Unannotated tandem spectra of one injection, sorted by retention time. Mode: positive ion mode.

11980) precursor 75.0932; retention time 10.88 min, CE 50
44.921;27
46.065;100
47.068;90
48.022;25
52.301;32

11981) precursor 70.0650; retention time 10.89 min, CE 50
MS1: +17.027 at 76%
44.406;22
70.065;100

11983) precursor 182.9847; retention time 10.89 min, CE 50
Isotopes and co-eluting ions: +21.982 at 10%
59.062;100
61.319;88
63.825;88
64.110;91
90.988;86
130.132;87

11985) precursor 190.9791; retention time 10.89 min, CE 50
46.984;98
58.308;89
86.405;100
122.646;87
168.830;87

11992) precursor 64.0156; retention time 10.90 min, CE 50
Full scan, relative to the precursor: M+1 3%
44.684;97
45.061;100

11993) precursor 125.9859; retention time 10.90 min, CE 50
67.910;35
84.960;41
108.044;100

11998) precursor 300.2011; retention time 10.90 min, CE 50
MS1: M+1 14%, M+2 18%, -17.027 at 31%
65.076;94
89.060;100
130.255;91
132.557;92

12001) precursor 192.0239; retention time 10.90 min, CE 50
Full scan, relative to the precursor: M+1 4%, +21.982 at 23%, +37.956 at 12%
45.697;90
47.670;96
50.011;93
62.098;100
85.554;98
92.832;94
114.849;97

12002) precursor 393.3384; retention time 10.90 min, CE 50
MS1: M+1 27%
68.059;23
108.863;19
271.294;20
322.252;100

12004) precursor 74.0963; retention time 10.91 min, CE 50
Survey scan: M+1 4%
46.065;11
74.096;100

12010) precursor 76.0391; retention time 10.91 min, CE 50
45.816;69
50.597;68
71.697;80
76.039;100

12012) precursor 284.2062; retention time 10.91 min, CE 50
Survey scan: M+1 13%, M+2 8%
50.109;81
199.886;100
278.528;100

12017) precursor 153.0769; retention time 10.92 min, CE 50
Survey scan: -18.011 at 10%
43.026;7
59.060;14
88.058;100
89.927;9
106.068;18
135.067;17

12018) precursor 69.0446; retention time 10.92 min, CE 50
40.287;10
43.475;10
60.445;11
69.045;100

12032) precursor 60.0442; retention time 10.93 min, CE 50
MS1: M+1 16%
42.034;2
43.018;36
53.930;1
60.044;100

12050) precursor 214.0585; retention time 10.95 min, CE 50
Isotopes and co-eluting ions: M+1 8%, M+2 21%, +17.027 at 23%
76.954;100

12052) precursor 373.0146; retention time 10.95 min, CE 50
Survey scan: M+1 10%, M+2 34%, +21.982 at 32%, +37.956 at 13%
107.540;36
127.562;37
161.754;38
170.239;35
181.972;100
247.099;38
318.026;39

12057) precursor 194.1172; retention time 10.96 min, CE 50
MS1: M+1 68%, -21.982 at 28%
58.065;29
107.049;27
118.916;8
135.044;100
194.118;61

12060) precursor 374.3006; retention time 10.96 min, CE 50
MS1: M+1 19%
52.777;76
53.688;78
60.310;80
83.362;92
96.237;90
105.006;86
128.288;82
156.690;96
162.006;78
190.644;100
326.081;79

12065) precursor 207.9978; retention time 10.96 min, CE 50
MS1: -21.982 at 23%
56.877;79
58.019;80
62.712;73
63.417;71
82.177;100
129.101;74
172.708;73
186.063;72

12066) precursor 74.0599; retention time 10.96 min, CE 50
46.065;100
74.060;7

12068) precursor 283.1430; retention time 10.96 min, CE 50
53.101;40
67.521;40
80.727;37
98.350;47
175.675;39
224.824;42
239.107;100
270.956;43

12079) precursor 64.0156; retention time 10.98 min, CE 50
42.721;100
48.792;88

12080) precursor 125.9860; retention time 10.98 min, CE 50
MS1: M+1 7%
41.382;24
42.767;27
58.743;24
80.517;24
84.257;26
108.044;100
120.399;21

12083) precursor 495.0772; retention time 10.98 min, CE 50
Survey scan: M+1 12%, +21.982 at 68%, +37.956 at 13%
63.896;37
84.044;73
93.113;39
102.055;40
128.987;56
148.060;60
240.018;93
258.029;100

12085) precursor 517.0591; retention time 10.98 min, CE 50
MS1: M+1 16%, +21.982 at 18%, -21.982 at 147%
71.037;88
150.968;67
193.163;73
280.011;100
492.155;76

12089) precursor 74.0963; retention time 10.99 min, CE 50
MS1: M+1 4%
46.065;11
74.096;100

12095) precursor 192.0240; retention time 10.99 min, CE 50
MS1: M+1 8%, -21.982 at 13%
62.982;100
68.307;42
79.722;46
192.025;80

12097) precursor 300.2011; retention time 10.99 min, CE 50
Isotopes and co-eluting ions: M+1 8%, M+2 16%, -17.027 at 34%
73.804;83
113.329;85
142.458;85
185.737;77
189.743;85
207.067;80
253.605;100
283.795;89

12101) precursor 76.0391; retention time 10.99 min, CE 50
58.065;100

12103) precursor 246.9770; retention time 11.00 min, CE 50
50.623;40
52.507;41
57.355;45
62.599;46
68.605;43
83.651;50
87.645;39
128.987;100

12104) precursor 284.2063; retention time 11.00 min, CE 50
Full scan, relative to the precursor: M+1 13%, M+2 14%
56.763;91
111.313;100
172.333;84
177.668;95

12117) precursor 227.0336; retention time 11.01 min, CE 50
58.378;58
80.761;55
121.787;52
140.002;100
173.197;62

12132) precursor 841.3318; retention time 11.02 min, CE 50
430.130;100

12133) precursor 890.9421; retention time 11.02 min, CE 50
110.071;100
120.081;35
129.102;44
165.517;18
179.546;16
519.636;18

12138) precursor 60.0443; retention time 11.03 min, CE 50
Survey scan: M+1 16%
42.034;2
43.018;39
49.476;1
60.044;100

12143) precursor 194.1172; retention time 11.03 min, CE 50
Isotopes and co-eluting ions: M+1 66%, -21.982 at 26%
58.065;26
86.969;6
107.050;20
135.044;100
194.118;60

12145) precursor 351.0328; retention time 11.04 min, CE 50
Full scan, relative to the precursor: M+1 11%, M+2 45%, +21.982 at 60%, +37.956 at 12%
85.028;100
98.974;50
116.001;45
116.985;58
159.991;90
315.011;69
330.245;43

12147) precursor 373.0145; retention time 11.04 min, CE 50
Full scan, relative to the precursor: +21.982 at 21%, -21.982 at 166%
69.758;34
74.185;38
81.507;31
114.790;28
171.716;34
181.972;100
197.771;30

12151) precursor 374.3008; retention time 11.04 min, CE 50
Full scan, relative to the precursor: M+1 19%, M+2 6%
84.080;100
94.941;87
108.068;92
205.140;100
336.362;85

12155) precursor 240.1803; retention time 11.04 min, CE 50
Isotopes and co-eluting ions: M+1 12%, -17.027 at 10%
55.672;86
78.286;99
125.592;100

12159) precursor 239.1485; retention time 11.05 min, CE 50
70.065;33
88.075;43
89.060;100
131.118;52

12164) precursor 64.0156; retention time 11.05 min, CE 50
41.252;79
41.403;100
41.437;92
48.507;93
59.198;90

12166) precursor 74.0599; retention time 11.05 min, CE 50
46.065;100
74.060;6

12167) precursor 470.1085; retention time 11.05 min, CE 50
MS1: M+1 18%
50.765;99
53.346;76
69.141;82
94.187;81
109.846;97
127.925;84
228.431;100

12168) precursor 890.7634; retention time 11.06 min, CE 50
562.127;100

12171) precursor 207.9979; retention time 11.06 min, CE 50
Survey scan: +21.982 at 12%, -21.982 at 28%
54.975;100
74.858;87
192.180;88

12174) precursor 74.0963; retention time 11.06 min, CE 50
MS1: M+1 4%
46.065;10
74.096;100

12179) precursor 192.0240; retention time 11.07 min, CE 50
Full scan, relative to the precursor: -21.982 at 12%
84.635;90
118.364;96
135.669;89
152.177;100
168.629;91

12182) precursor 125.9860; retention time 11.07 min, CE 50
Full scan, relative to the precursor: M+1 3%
42.276;42
42.686;38
61.769;37
84.959;53
108.044;100

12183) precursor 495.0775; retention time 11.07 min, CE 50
54.222;89
71.601;81
76.336;100
87.803;84
147.310;85
180.964;81
277.408;78

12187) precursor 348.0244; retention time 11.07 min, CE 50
63.312;5
80.360;5
97.028;8
101.290;6
136.062;100
191.219;5

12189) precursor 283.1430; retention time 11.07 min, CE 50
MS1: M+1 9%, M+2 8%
89.059;100
95.092;72
239.107;79
241.071;70

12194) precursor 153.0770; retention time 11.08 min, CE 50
59.060;15
79.926;9
88.058;100
106.069;14
135.067;19

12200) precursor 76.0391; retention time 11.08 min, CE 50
41.232;100

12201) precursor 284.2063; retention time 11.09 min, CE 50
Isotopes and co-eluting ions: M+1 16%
57.892;92
148.061;100
235.752;83
243.768;87

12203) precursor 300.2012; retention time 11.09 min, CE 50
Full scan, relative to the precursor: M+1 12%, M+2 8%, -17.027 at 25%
104.196;92
113.277;88
171.732;100
187.242;87
194.804;90
207.292;91

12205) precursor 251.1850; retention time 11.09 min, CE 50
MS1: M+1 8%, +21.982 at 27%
59.049;100

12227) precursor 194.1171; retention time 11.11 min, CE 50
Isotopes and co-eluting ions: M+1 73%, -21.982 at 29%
58.065;31
107.049;26
135.044;100
186.929;8
194.117;51

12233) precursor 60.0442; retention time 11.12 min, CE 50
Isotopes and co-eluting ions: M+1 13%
42.034;3
43.018;35
60.044;100

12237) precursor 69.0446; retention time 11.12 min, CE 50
44.729;10
53.069;10
56.204;9
56.914;9
62.151;9
66.628;10
69.045;100

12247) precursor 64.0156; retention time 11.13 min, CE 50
40.969;100

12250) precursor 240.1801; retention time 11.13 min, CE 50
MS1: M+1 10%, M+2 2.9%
56.044;89
84.727;94
97.750;97
138.316;100

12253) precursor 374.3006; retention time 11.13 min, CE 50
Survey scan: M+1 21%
86.555;96
93.612;96
94.549;91
103.409;86
148.434;90
150.715;91
157.822;97
186.275;100

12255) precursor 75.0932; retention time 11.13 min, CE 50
46.065;100
47.050;24
47.068;93

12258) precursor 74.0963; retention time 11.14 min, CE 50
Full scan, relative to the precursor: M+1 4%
46.065;10
74.096;100

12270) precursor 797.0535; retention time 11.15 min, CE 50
1076.141;80
2083.480;100

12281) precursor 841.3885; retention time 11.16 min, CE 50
404.164;95
431.064;86
439.444;83
442.455;83
455.089;100
470.026;100
477.811;85
490.628;76
521.802;73
542.589;83
550.306;73
607.049;82
634.401;96
675.599;100
727.894;98
738.133;94

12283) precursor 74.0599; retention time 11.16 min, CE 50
46.065;100
74.060;5

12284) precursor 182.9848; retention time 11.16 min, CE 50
46.306;73
54.524;68
58.577;69
68.863;74
75.375;73
82.843;76
85.146;74
92.399;87
113.963;100
159.668;80
174.062;83
175.270;74

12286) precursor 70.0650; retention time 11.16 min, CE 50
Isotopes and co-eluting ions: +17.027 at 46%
42.736;17
70.065;100

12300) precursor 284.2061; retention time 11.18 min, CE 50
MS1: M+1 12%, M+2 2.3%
56.827;73
73.315;77
84.596;100
113.760;74
227.969;78
271.053;74

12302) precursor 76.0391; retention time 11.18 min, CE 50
44.828;95
48.393;87
66.830;92
71.782;94
76.039;100

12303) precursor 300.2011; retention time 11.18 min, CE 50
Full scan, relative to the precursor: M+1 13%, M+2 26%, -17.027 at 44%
89.060;93
89.889;100
148.082;100
161.845;91

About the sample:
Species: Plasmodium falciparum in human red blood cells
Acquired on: Thermo Orbitrap Exploris 240
Sample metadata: dose: 41 µM; time: 8 h; strain: PfD7-GFP; health: infected; material: red blood cells; chromatography: HILIC; Atlantis Premier BEH Z-HILIC (100 x 2.1mm, 1.7um)
Study: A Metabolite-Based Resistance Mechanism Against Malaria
